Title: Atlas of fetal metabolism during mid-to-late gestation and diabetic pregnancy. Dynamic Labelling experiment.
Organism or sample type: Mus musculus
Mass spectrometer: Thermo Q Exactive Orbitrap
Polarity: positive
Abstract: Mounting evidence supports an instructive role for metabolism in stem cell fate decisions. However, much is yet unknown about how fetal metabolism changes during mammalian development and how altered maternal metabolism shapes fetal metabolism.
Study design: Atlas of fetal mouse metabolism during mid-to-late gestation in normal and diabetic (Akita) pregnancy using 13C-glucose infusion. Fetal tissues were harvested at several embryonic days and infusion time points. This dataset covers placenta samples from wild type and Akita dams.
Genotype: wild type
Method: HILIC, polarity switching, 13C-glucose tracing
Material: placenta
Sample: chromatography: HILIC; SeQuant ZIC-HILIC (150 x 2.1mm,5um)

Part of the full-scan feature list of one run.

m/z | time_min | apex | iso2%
150.1124 | 3.47 | 2.2e4 | -
134.1175 | 3.47 | 1.7e4 | -
372.0770 | 3.47 | 1.5e4 | -
269.1003 | 3.47 | 1.3e4 | -
239.0632 | 3.47 | 9.6e3 | -
102.1281 | 3.47 | 6.5e3 | -
125.0822 | 3.47 | 6.0e3 | -
133.1011 | 3.47 | 4.8e3 | -
256.1174 | 3.52 | 7.2e4 | -
274.1642 | 3.52 | 6.0e4 | -
479.1908 | 3.52 | 2.8e4 | -
217.0815 | 3.52 | 1.8e4 | -
213.0301 | 3.52 | 1.5e4 | -
382.8760 | 3.52 | 8.6e3 | -
221.1153 | 3.52 | 7.7e3 | -
305.1237 | 3.52 | 7.3e3 | -
173.0919 | 3.52 | 6.8e3 | -
406.2015 | 3.52 | 6.1e3 | -
235.0122 | 3.52 | 6.1e3 | -
100.0219 | 3.52 | 5.8e3 | -
159.0763 | 3.52 | 5.5e3 | -
193.0018 | 3.52 | 4.6e3 | -
184.0966 | 3.57 | 4.7e4 | -
257.1126 | 3.57 | 1.9e4 | -
174.0218 | 3.57 | 1.7e4 | -
224.0733 | 3.57 | 1.5e4 | -
220.1268 | 3.57 | 1.4e4 | -
208.0967 | 3.57 | 1.0e4 | -
346.0725 | 3.57 | 1.0e4 | -
166.9747 | 3.57 | 9.9e3 | -
268.1264 | 3.57 | 9.9e3 | -
229.1175 | 3.57 | 7.7e3 | -
112.1251 | 3.57 | 7.0e3 | -
113.0540 | 3.57 | 6.4e3 | -
116.0344 | 3.57 | 6.2e3 | -
214.1434 | 3.57 | 6.0e3 | -
116.1070 | 3.57 | 5.4e3 | -
202.1071 | 3.63 | 1.1e5 | -
124.0393 | 3.63 | 3.6e4 | -
246.1138 | 3.63 | 2.4e4 | -
